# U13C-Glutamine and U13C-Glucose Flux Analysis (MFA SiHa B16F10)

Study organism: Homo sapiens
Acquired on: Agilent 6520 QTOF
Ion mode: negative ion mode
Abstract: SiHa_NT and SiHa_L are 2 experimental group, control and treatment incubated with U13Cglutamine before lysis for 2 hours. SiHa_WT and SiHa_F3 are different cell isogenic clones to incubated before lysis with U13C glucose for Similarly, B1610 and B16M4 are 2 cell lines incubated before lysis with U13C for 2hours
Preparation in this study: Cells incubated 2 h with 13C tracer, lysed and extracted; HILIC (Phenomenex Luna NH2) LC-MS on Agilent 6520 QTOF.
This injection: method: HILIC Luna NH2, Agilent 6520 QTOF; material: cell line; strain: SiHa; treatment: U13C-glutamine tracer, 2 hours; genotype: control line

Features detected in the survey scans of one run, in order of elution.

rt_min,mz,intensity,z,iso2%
6.44,263.021,1.2e3,-,-
6.45,599.229,1.1e3,-,-
6.45,291.095,1.0e3,-,-
6.47,336.898,2.4e3,-,-
6.47,176.982,1.5e3,-,-
6.47,173.096,1.2e3,-,-
6.49,292.890,3.1e3,1,-
6.49,243.082,2.3e3,-,-
6.49,174.058,1.6e3,-,-
6.52,261.056,1.2e3,-,-
6.54,997.013,1.8e3,-,-
6.55,892.602,1.1e3,-,-
6.55,286.097,1.0e3,-,-
6.59,345.136,2.7e3,-,-
6.59,161.043,1.5e3,-,-
6.60,274.052,1.1e3,-,-
6.60,891.594,1.1e3,-,-
6.62,310.901,1.4e3,-,-
6.62,262.068,1.2e3,-,-
6.64,331.265,1.6e3,-,-
6.64,163.039,1.5e3,-,-
6.64,261.060,1.4e3,-,-
6.65,258.921,2.3e3,-,-
6.65,212.078,1.2e3,-,-
6.67,319.117,1.1e3,-,-
6.69,345.128,2.0e3,-,-
6.69,242.172,2.0e3,-,-
6.69,218.028,1.1e3,-,-
6.70,635.208,1.3e3,-,-
6.70,319.102,1.2e3,-,-
6.70,233.044,1.0e3,-,-
6.74,442.134,1.6e3,-,-
6.74,367.241,1.5e3,-,-
6.74,297.020,1.3e3,-,-
6.74,225.080,1.1e3,-,-
6.74,967.999,1.0e3,-,-
6.75,795.559,1.8e3,-,-
6.75,694.275,1.0e3,-,-
6.77,217.032,2.2e3,-,-
6.77,443.130,1.9e3,-,-
6.79,192.066,1.9e3,-,-
6.79,262.068,1.4e3,-,-
6.79,263.022,1.1e3,-,-
6.79,288.070,1.1e3,-,-
6.79,290.061,1.0e3,-,-
6.80,519.109,1.2e3,-,-
6.82,459.152,1.2e3,-,-
6.84,768.543,1.4e3,-,-
6.84,171.135,1.3e3,-,-
6.85,717.527,2.3e3,-,-
6.85,253.019,1.8e3,-,-
6.87,174.955,2.9e3,-,-
6.87,182.064,1.7e3,-,-
6.87,367.244,1.2e3,-,-
6.87,297.022,1.1e3,-,-
6.89,155.946,2.3e3,-,-
6.89,253.020,1.4e3,-,-
6.90,209.068,1.3e3,-,-
6.90,854.561,1.3e3,-,-
6.90,225.075,1.1e3,-,-
6.92,286.100,1.3e3,-,-
6.92,173.098,1.3e3,-,-
6.92,352.858,1.0e3,-,-
6.94,171.100,1.8e3,-,-
6.95,599.232,2.6e3,-,-
6.95,249.033,2.1e3,-,-
6.95,156.945,1.7e3,-,-
6.95,699.496,1.3e3,-,-
6.95,212.077,1.0e3,-,-
6.97,120.038,1.7e3,-,-
6.97,93.034,1.7e3,-,-
6.99,291.098,1.4e3,-,-
7.02,438.172,2.2e3,-,-
7.02,596.525,1.9e3,-,-
7.02,600.234,1.2e3,-,-
7.04,407.157,1.6e3,-,-
7.04,203.079,1.4e3,-,-
7.04,393.144,1.3e3,-,-
7.05,235.180,1.9e3,-,-
7.05,116.962,1.3e3,-,-
7.07,242.173,1.7e3,-,-
7.09,275.105,2.0e3,-,-
7.09,186.973,1.3e3,-,-
7.10,599.500,1.9e3,1,-
7.10,269.018,1.0e3,-,-
7.12,218.022,2.3e3,-,-
7.12,940.646,1.6e3,-,-
7.12,327.054,1.4e3,-,-
7.12,359.116,1.1e3,-,-
7.14,354.032,2.9e3,-,-
7.14,280.026,1.4e3,-,-
7.14,296.003,1.0e3,-,-
7.15,536.504,2.6e3,-,-
7.15,276.054,1.2e3,-,-
7.15,194.933,1.1e3,-,-
7.17,465.168,2.5e3,1,-
7.17,847.598,1.8e3,-,-
7.17,173.090,1.6e3,-,-
7.17,129.055,1.4e3,-,-
7.17,361.137,1.1e3,-,-
7.19,345.100,1.5e3,-,-
7.19,479.175,1.2e3,-,-
7.19,217.032,1.0e3,-,-
7.20,227.200,1.7e3,-,-
7.22,157.086,1.5e3,-,-
7.22,197.017,1.2e3,-,-
7.22,392.289,1.1e3,-,-
7.24,939.643,2.3e3,-,-
7.24,334.142,1.2e3,-,-
7.24,430.066,1.1e3,-,-
7.24,233.043,1.1e3,-,-
7.25,846.595,3.3e3,-,-
7.25,806.500,2.1e3,1,-
7.27,289.059,2.9e3,-,-
7.29,822.565,1.4e3,-,-
7.29,203.071,1.0e3,-,-
7.30,325.032,1.7e3,-,-
7.30,343.034,1.0e3,-,-
7.32,276.057,1.4e3,-,-
7.32,194.937,1.3e3,-,-
7.32,171.135,1.3e3,-,-
7.32,466.167,1.1e3,-,-
7.32,384.126,1.1e3,-,-
7.34,296.001,1.3e3,-,-
7.34,514.282,1.2e3,1,-
7.35,269.015,1.2e3,-,-
7.39,782.497,2.0e3,1,-
7.39,124.108,1.2e3,-,-
7.40,160.042,1.9e3,-,-
7.42,262.069,2.2e3,-,-
7.42,965.658,1.1e3,-,-
7.44,318.102,1.6e3,-,-
7.44,822.548,1.5e3,1,-
7.44,796.523,1.0e3,1,-
7.45,202.105,1.6e3,-,-
7.47,276.056,1.4e3,-,-
7.47,212.076,1.0e3,-,-
7.49,272.100,1.6e3,-,-
7.49,205.158,1.1e3,-,-
7.49,292.985,1.1e3,-,-
7.50,616.428,2.3e3,-,-
7.50,117.057,1.1e3,-,-
7.52,618.428,2.6e3,1,-
7.52,883.585,1.2e3,1,-
7.54,164.067,1.7e3,-,-
7.54,286.101,1.5e3,-,-
7.55,318.098,1.5e3,-,-
7.55,528.233,1.2e3,-,-
7.59,530.230,1.2e3,-,-
7.60,290.990,1.6e3,-,-
7.60,158.081,1.5e3,-,-
7.60,565.056,1.3e3,1,-
7.60,331.124,1.1e3,-,-
7.60,176.980,1.1e3,-,-
7.62,78.918,2.7e3,-,-
7.62,292.989,1.9e3,-,-
7.62,370.980,1.2e3,-,-
7.62,291.102,1.2e3,-,-
7.62,679.155,1.1e3,1,87
7.64,173.093,1.4e3,-,-
7.64,258.977,1.3e3,-,-
7.64,368.979,1.3e3,-,-
7.65,485.080,3.0e3,1,109
7.65,292.985,1.7e3,-,-
7.65,389.038,1.2e3,-,-
7.65,253.018,1.1e3,-,-
7.65,563.062,1.0e3,-,-
7.65,798.519,1.0e3,-,-
7.67,772.514,2.4e3,1,-
7.67,733.484,2.4e3,-,-
7.67,80.916,2.3e3,-,-
7.67,391.034,1.3e3,-,-
7.69,563.056,1.1e3,-,-
7.70,120.040,1.5e3,-,-
7.74,121.028,3.3e3,-,-
7.74,497.200,1.1e3,-,-
7.75,746.500,2.3e3,1,-
7.77,321.105,2.0e3,-,-
7.77,276.052,1.7e3,-,-
7.77,798.528,1.1e3,-,-
7.79,399.097,2.2e3,1,-
7.79,267.077,1.0e3,-,-
7.80,275.102,1.4e3,-,-
7.80,465.160,1.3e3,-,-
7.80,147.063,1.2e3,-,-
7.82,343.036,2.2e3,-,-
7.82,291.108,1.8e3,-,-
7.82,369.106,1.4e3,-,-
7.85,381.109,3.0e3,1,-
7.85,286.104,1.6e3,-,-
7.85,824.539,1.5e3,-,-
7.85,277.086,1.0e3,-,-
7.87,263.004,1.4e3,-,-
7.89,134.059,2.4e3,-,-
7.89,246.135,1.2e3,-,-
7.90,734.496,2.8e3,1,-
7.90,800.542,2.2e3,1,-
7.90,260.071,1.5e3,-,-
7.90,246.132,1.2e3,-,-
7.90,153.003,1.0e3,-,-
7.94,700.524,2.2e3,1,23
7.95,325.034,1.5e3,-,-
7.95,120.043,1.3e3,-,-
7.95,171.137,1.2e3,-,-
7.95,390.118,1.1e3,-,-
7.97,215.033,1.4e3,-,-
7.97,776.546,1.4e3,-,-
7.97,261.057,1.2e3,-,-
7.97,241.121,1.0e3,-,-
7.99,385.087,1.2e3,-,-
8.00,187.107,1.6e3,-,-
8.00,392.290,1.2e3,-,-
8.02,465.165,1.4e3,-,-
8.04,750.543,2.3e3,1,-
8.04,434.125,1.5e3,-,-
8.04,152.079,1.3e3,-,-
8.04,909.610,1.0e3,-,-
8.05,499.049,1.3e3,-,-
8.07,265.046,1.4e3,-,-
8.07,144.102,1.2e3,-,-
8.09,202.051,1.6e3,-,-
8.09,79.957,1.0e3,-,-
8.10,286.976,2.7e3,-,-
8.10,164.069,1.0e3,-,-
8.12,120.039,1.2e3,-,-
8.12,417.997,1.0e3,-,-
8.14,407.174,2.3e3,-,-
8.14,776.556,1.7e3,-,-
8.14,265.049,1.6e3,-,-
8.14,261.060,1.3e3,-,-
8.15,146.062,2.1e3,-,-
8.15,171.000,1.2e3,-,-
8.17,726.540,1.1e3,1,-
8.19,325.035,1.6e3,-,-
8.20,313.049,3.2e3,-,-
8.20,635.202,1.2e3,-,-
8.22,362.149,2.0e3,-,-
8.22,232.079,1.7e3,-,-
8.24,470.139,1.1e3,-,-
8.25,253.019,1.0e3,-,-
8.27,330.125,2.6e3,-,-
8.27,265.146,1.8e3,-,-
8.27,140.031,1.0e3,-,-
8.29,815.561,2.3e3,1,-
8.29,247.085,2.3e3,-,-
8.29,324.042,2.1e3,-,-
8.29,465.159,1.2e3,-,-
8.30,406.158,1.3e3,-,-
8.32,318.131,2.1e3,-,-
8.32,307.092,1.8e3,-,-
8.34,188.036,1.4e3,-,-
8.34,128.035,1.1e3,-,-
8.37,232.083,1.5e3,-,-
8.39,316.109,1.5e3,-,-
8.39,248.040,1.4e3,-,-
8.39,263.054,1.1e3,-,-
8.44,177.038,1.0e3,-,-
8.45,224.012,1.9e3,-,-
8.45,347.095,1.2e3,-,-
8.47,635.209,2.0e3,-,-
8.47,804.606,1.1e3,1,-
8.49,278.114,1.4e3,-,-
8.49,389.123,1.1e3,-,-
8.50,328.152,1.2e3,-,-
8.50,330.113,1.0e3,-,-
8.50,792.552,1.0e3,-,-
8.52,465.166,1.2e3,-,-
8.52,232.921,1.1e3,-,-
8.54,388.131,1.1e3,-,-
8.55,1041.042,2.5e3,-,-
8.55,982.999,2.5e3,-,-
8.55,120.040,2.3e3,-,-
8.55,691.974,1.3e3,-,-
8.55,1030.015,1.2e3,-,-
8.55,289.064,1.2e3,-,-
8.55,636.213,1.1e3,-,-
8.55,778.567,1.1e3,-,-
8.59,176.039,2.2e3,-,-
8.59,821.571,1.1e3,-,-
8.60,242.079,1.8e3,-,-
8.62,331.103,1.5e3,-,-
8.62,519.110,1.0e3,-,-
8.64,289.058,1.5e3,-,-
8.65,804.598,1.2e3,1,-
8.69,768.539,1.4e3,-,-
8.70,820.564,2.7e3,-,-
8.70,292.071,1.9e3,-,-
8.70,276.051,1.2e3,-,-
8.70,846.539,1.2e3,-,-
8.72,846.556,1.2e3,-,-
8.74,347.089,1.6e3,-,-
8.80,217.031,2.1e3,-,-
8.80,330.101,1.2e3,-,-
8.82,822.562,1.1e3,-,-
8.82,326.035,1.1e3,-,-
8.84,778.558,1.4e3,-,-
8.84,289.064,1.1e3,-,-
8.85,444.134,1.9e3,-,-
8.85,174.086,1.7e3,-,-
8.85,339.036,1.3e3,-,-
8.87,271.151,1.3e3,-,-
8.89,405.151,1.6e3,-,-
8.89,332.915,1.5e3,-,-
8.89,312.910,1.4e3,-,-
8.89,132.011,1.3e3,-,-
8.89,958.978,1.1e3,-,-
8.90,329.093,2.5e3,-,-
8.90,637.207,1.2e3,-,-
8.90,810.547,1.1e3,-,-
8.90,276.931,1.0e3,-,-
8.92,292.072,1.7e3,-,-
8.92,259.919,1.3e3,-,-
8.94,821.565,1.2e3,-,-
8.94,541.138,1.1e3,-,-
8.99,278.113,2.4e3,-,-
8.99,226.007,1.3e3,-,-
9.04,796.547,1.5e3,1,-
9.04,332.091,1.1e3,-,-
9.05,368.245,1.2e3,-,-
9.07,388.130,2.1e3,-,-
9.07,336.896,1.0e3,-,-
9.07,303.079,1.0e3,-,-
9.09,224.010,3.2e3,-,-
9.09,174.087,2.7e3,-,-
9.09,373.126,1.1e3,-,-
9.12,330.918,3.1e3,-,-
9.12,369.240,1.4e3,-,-
9.12,316.072,1.3e3,-,-
9.14,131.076,2.2e3,-,-
9.14,754.549,1.2e3,-,-
9.15,288.066,2.2e3,-,-
9.15,276.050,1.6e3,-,-
9.15,317.095,1.4e3,-,-
9.17,327.029,2.3e3,-,-
9.17,389.125,1.7e3,-,-
9.17,259.922,1.3e3,-,-
9.19,128.036,1.6e3,-,-
9.19,289.069,1.1e3,-,-
9.20,323.142,1.5e3,-,-
9.20,265.996,1.1e3,-,-
9.22,263.052,2.5e3,-,-
9.22,304.064,1.8e3,-,-
9.22,519.113,1.2e3,1,-
9.24,312.907,2.0e3,-,-
9.24,290.066,1.2e3,-,-
9.25,539.138,2.4e3,-,-
9.25,339.033,1.6e3,-,-
9.27,328.150,2.5e3,-,-
9.27,402.139,1.1e3,-,-
9.27,846.572,1.0e3,-,-
9.29,442.134,2.8e3,-,-
9.29,145.170,1.3e3,-,-
9.30,331.099,2.0e3,-,-
9.30,444.135,1.5e3,-,-
9.30,276.932,1.1e3,-,-
9.30,541.134,1.0e3,-,-
9.32,782.563,1.9e3,1,-
9.32,330.086,1.9e3,-,-
9.32,808.564,1.8e3,-,-
9.32,217.030,1.8e3,-,-
9.32,257.924,1.7e3,-,-
9.32,225.083,1.3e3,-,-
9.32,316.064,1.2e3,-,-
9.34,131.070,2.0e3,-,-
9.34,314.905,1.0e3,-,-
9.34,262.057,1.0e3,-,-
9.35,147.066,1.4e3,-,-
9.35,323.093,1.3e3,-,-
9.35,364.126,1.2e3,-,-
9.35,373.123,1.0e3,-,-
9.37,277.074,2.2e3,-,-
9.37,347.090,1.9e3,-,-
9.37,415.168,1.2e3,-,-
9.39,390.129,1.1e3,-,-
9.39,803.567,1.0e3,-,-
9.40,201.059,2.9e3,-,-
9.40,217.114,1.6e3,-,-
9.40,308.087,1.5e3,-,-
9.40,148.990,1.4e3,-,-
9.40,332.916,1.3e3,-,-
9.40,332.080,1.1e3,-,-
9.40,211.083,1.1e3,-,-
9.40,999.915,1.0e3,-,-
9.42,300.036,2.7e3,-,-
9.42,308.083,1.5e3,-,-
9.42,372.136,1.1e3,-,-
9.42,180.051,1.1e3,-,-
9.44,192.997,2.8e3,-,-
9.44,263.162,2.3e3,-,-
9.44,271.981,2.0e3,-,-
9.44,392.959,1.1e3,-,-
9.44,252.966,1.1e3,-,-
9.45,419.085,3.0e3,1,22
9.45,181.050,2.6e3,-,-
9.45,114.024,1.6e3,-,-
9.45,304.072,1.2e3,-,-
9.47,269.978,3.0e3,-,-
9.47,287.988,2.1e3,-,-
9.47,190.055,1.6e3,-,-
9.47,775.906,1.4e3,2,-
